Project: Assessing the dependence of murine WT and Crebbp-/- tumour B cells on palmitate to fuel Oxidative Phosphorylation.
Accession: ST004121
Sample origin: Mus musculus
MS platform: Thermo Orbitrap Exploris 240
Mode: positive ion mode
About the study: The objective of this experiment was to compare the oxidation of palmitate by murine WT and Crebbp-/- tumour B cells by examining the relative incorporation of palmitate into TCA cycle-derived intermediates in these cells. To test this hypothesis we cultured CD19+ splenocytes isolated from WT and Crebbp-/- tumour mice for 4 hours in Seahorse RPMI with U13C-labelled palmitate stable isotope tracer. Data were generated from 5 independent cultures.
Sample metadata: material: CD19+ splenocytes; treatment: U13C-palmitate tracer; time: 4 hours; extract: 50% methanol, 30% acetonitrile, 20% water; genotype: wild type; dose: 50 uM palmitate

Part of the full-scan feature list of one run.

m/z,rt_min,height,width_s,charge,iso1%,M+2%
472.176,1.86,1.4e5,19,-,-,-
396.216,1.86,1.2e5,27,-,-,-
813.659,1.86,9.5e4,28,-,-,-
80.037,1.86,7.3e4,245,-,-,-
241.102,1.86,5.6e4,25,-,-,-
119.070,1.86,4.9e4,26,-,-,-
84.044,1.86,4.7e4,15,-,-,-
796.621,1.88,9.5e4,12,-,-,-
729.411,1.88,5.5e4,6,-,-,-
371.316,1.89,2.7e5,57,1,29,-
198.052,1.89,1.7e5,18,-,-,-
757.557,1.89,6.0e4,11,-,-,-
525.375,1.91,4.6e5,5,1,24,-
518.322,1.91,3.1e5,4,-,-,-
714.606,1.91,9.3e4,4,-,-,-
343.296,1.91,9.0e4,5,-,-,-
372.311,1.91,4.7e4,6,-,-,-
261.088,1.93,2.8e5,21,-,-,-
240.109,1.93,1.2e5,22,-,-,-
110.060,1.93,1.1e5,25,-,-,-
388.342,1.93,1.0e5,57,-,-,-
812.544,1.93,7.2e4,55,-,-,-
239.149,1.93,6.1e4,13,-,-,-
134.081,1.93,5.3e4,30,-,-,-
447.347,1.93,5.2e4,15,-,-,-
272.186,1.93,5.0e4,7,-,-,-
179.126,1.94,4.8e4,31,-,-,-
812.653,1.96,1.3e5,31,-,-,-
103.087,1.97,5.7e5,4,-,-,-
326.378,1.97,5.2e5,22,1,26,-
74.060,1.97,4.8e5,4,-,-,-
450.194,1.97,2.2e5,24,-,-,-
96.045,1.97,1.7e5,45,-,-,-
101.071,1.97,1.2e5,6,-,-,-
302.305,1.97,5.5e4,18,-,-,-
181.026,1.99,3.9e5,20,-,-,-
271.165,1.99,6.3e4,28,-,-,-
342.169,2.00,1.1e5,20,-,-,-
298.097,2.02,8.3e4,15,-,-,-
683.264,2.02,5.9e4,18,-,-,-
143.082,2.02,4.8e4,20,-,-,-
188.092,2.03,1.2e5,36,-,-,-
789.547,2.06,5.4e4,39,-,-,-
299.258,2.06,5.2e4,44,-,-,-
95.061,2.08,7.0e5,19,-,-,-
332.331,2.13,4.8e4,18,-,-,-
85.076,2.14,8.0e5,4,-,-,-
103.087,2.14,5.0e5,4,-,-,-
74.060,2.14,4.4e5,4,-,-,-
101.071,2.14,1.9e5,4,-,-,-
98.071,2.14,1.4e5,6,-,-,-
392.288,2.14,5.4e4,45,-,-,-
186.222,2.17,5.4e4,40,-,-,-
434.039,2.19,5.5e4,32,-,-,-
118.086,2.20,1.0e6,41,-,-,-
406.203,2.20,5.4e4,39,-,-,-
416.028,2.20,5.1e4,33,-,-,-
425.362,2.28,9.7e4,57,-,-,-
269.248,2.28,8.0e4,203,-,-,-
182.085,2.31,7.6e4,20,-,-,-
227.201,2.33,6.4e4,49,-,-,-
211.169,2.34,7.0e4,50,-,-,-
213.185,2.34,6.1e4,42,-,-,-
223.169,2.36,6.4e4,44,-,-,-
197.154,2.36,6.0e4,73,-,-,-
104.107,2.37,1.3e5,31,-,-,-
241.180,2.40,1.2e5,35,-,-,-
265.118,2.40,1.2e5,27,-,-,-
267.175,2.40,6.4e4,35,-,-,-
239.201,2.40,5.7e4,48,-,-,-
297.243,2.42,9.4e4,72,-,-,-
283.227,2.42,8.1e4,48,-,-,-
289.139,2.42,7.5e4,33,-,-,-
225.185,2.42,7.3e4,65,-,-,-
277.199,2.42,5.2e4,43,-,-,-
100.112,2.44,2.6e5,95,-,-,-
255.232,2.44,6.8e4,103,-,-,-
251.091,2.44,6.8e4,41,-,-,-
478.171,2.44,6.2e4,19,-,-,-
283.263,2.44,4.9e4,42,-,-,-
137.107,2.45,4.2e5,18,1,8,-
300.290,2.45,2.1e5,17,-,-,-
151.123,2.45,1.6e5,20,-,-,-
163.075,2.45,1.3e5,97,-,-,-
269.211,2.47,1.2e5,42,-,-,-
258.153,2.47,9.3e4,35,-,-,-
380.337,2.47,9.3e4,26,-,-,-
253.180,2.47,5.9e4,31,-,-,-
251.201,2.47,5.0e4,32,-,-,-
161.102,2.48,6.9e4,9,-,-,-
394.046,2.48,5.7e4,34,-,-,-
257.175,2.48,4.7e4,29,-,-,-
536.166,2.50,6.0e5,21,-,-,-
610.184,2.50,3.3e5,56,-,-,-
401.248,2.50,3.2e5,29,-,-,-
86.097,2.50,2.0e5,22,-,-,-
315.123,2.50,9.7e4,52,-,-,-
312.326,2.50,8.8e4,44,-,-,-
282.279,2.50,5.2e4,17,-,-,-
297.160,2.51,2.1e5,27,-,-,-
137.115,2.51,2.0e5,18,-,-,-
239.149,2.51,1.3e5,15,-,-,-
226.159,2.51,1.1e5,29,-,-,-
215.128,2.51,1.0e5,14,-,-,-
612.181,2.51,9.9e4,31,-,-,-
758.222,2.51,7.9e4,31,-,-,-
100.078,2.51,5.8e4,27,-,-,-
239.164,2.51,5.6e4,21,-,-,-
148.088,2.51,5.1e4,7,-,-,-
332.149,2.53,1.2e5,87,-,-,-
482.405,2.53,1.0e5,37,-,-,-
195.138,2.53,8.2e4,44,-,-,-
701.560,2.53,6.5e4,10,-,-,-
257.165,2.53,5.8e4,21,-,-,-
195.149,2.53,5.3e4,16,-,-,-
225.112,2.53,5.2e4,5,-,-,-
737.699,2.53,4.9e4,16,-,-,-
212.099,2.54,2.3e5,4,-,-,-
332.186,2.54,1.8e5,102,-,-,-
735.683,2.54,1.6e5,13,-,-,-
151.087,2.54,1.3e5,18,-,-,-
266.233,2.54,1.2e5,23,-,-,-
366.211,2.54,9.9e4,32,-,-,-
198.128,2.54,8.2e4,23,-,-,-
117.102,2.54,7.5e4,34,-,-,-
364.342,2.54,6.1e4,26,-,-,-
285.181,2.54,6.1e4,14,-,-,-
405.223,2.54,6.1e4,11,-,-,-
336.311,2.54,6.0e4,16,-,-,-
253.216,2.54,5.4e4,47,-,-,-
101.071,2.56,6.6e5,4,-,-,-
178.159,2.56,4.7e5,22,-,-,-
110.071,2.56,3.8e5,7,-,-,-
83.060,2.56,2.7e5,18,-,-,-
101.035,2.56,2.3e5,4,-,-,-
130.086,2.56,1.9e5,9,-,-,-
99.055,2.56,1.6e5,8,-,-,-
538.162,2.56,1.6e5,19,1,38,-
227.164,2.56,1.3e5,28,-,-,-
438.379,2.56,1.3e5,28,1,26,-
255.196,2.56,1.2e5,38,-,-,-
161.111,2.56,1.1e5,7,-,-,-
163.098,2.56,1.1e5,5,-,-,-
90.055,2.56,8.7e4,6,-,-,-
424.363,2.56,8.5e4,31,-,-,-
238.092,2.56,7.8e4,24,-,-,-
316.069,2.56,7.5e4,42,-,-,-
468.390,2.56,6.6e4,25,-,-,-
258.206,2.56,5.5e4,25,-,-,-
496.421,2.56,5.4e4,23,-,-,-
161.113,2.56,5.1e4,5,-,-,-
703.575,2.57,9.1e5,13,1,41,-
103.087,2.57,7.5e5,4,-,-,-
195.123,2.57,3.4e5,13,-,-,-
125.082,2.57,2.4e5,7,-,-,-
172.072,2.57,2.2e5,6,-,-,-
388.197,2.57,2.0e5,10,-,-,-
251.103,2.57,1.6e5,20,-,-,-
146.084,2.57,1.5e5,12,-,-,-
370.186,2.57,1.2e5,16,-,-,-
232.112,2.57,1.2e5,27,-,-,-
189.139,2.57,8.5e4,14,-,-,-
421.233,2.57,7.5e4,28,-,-,-
230.118,2.57,7.3e4,18,-,-,-
428.373,2.57,6.6e4,17,-,-,-
134.096,2.57,5.5e4,13,-,-,-
570.458,2.57,5.3e4,30,-,-,-
117.066,2.57,5.2e4,6,-,-,-
313.176,2.59,7.2e5,14,1,22,-
123.092,2.59,6.7e5,11,-,-,-
813.685,2.59,6.6e5,16,1,47,13
249.206,2.59,5.7e5,24,1,16,-
228.196,2.59,5.4e5,74,1,18,-
811.669,2.59,3.6e5,19,1,53,-
193.134,2.59,3.3e5,13,-,-,-
537.166,2.59,2.5e5,19,-,-,-
174.128,2.59,2.4e5,14,-,-,-
221.170,2.59,2.2e5,6,-,-,-
336.181,2.59,2.2e5,21,1,22,-
256.166,2.59,1.8e5,6,-,-,-
165.102,2.59,1.7e5,21,-,-,-
350.327,2.59,1.5e5,18,-,-,-
254.150,2.59,1.4e5,6,-,-,-
144.982,2.59,1.4e5,43,-,-,-
343.154,2.59,1.4e5,33,-,-,-
170.096,2.59,1.4e5,11,-,-,-
331.202,2.59,1.1e5,19,-,-,-
360.181,2.59,1.0e5,30,-,-,-
212.143,2.59,1.0e5,22,-,-,-
181.134,2.59,9.7e4,16,-,-,-
251.185,2.59,9.5e4,22,-,-,-
243.149,2.59,9.2e4,29,-,-,-
133.076,2.59,9.0e4,7,-,-,-
408.369,2.59,8.6e4,23,-,-,-
208.170,2.59,7.9e4,16,-,-,-
272.222,2.59,7.7e4,26,-,-,-
225.148,2.59,6.9e4,35,-,-,-
344.228,2.59,6.9e4,13,-,-,-
229.143,2.59,6.4e4,20,-,-,-
272.258,2.59,6.3e4,9,-,-,-
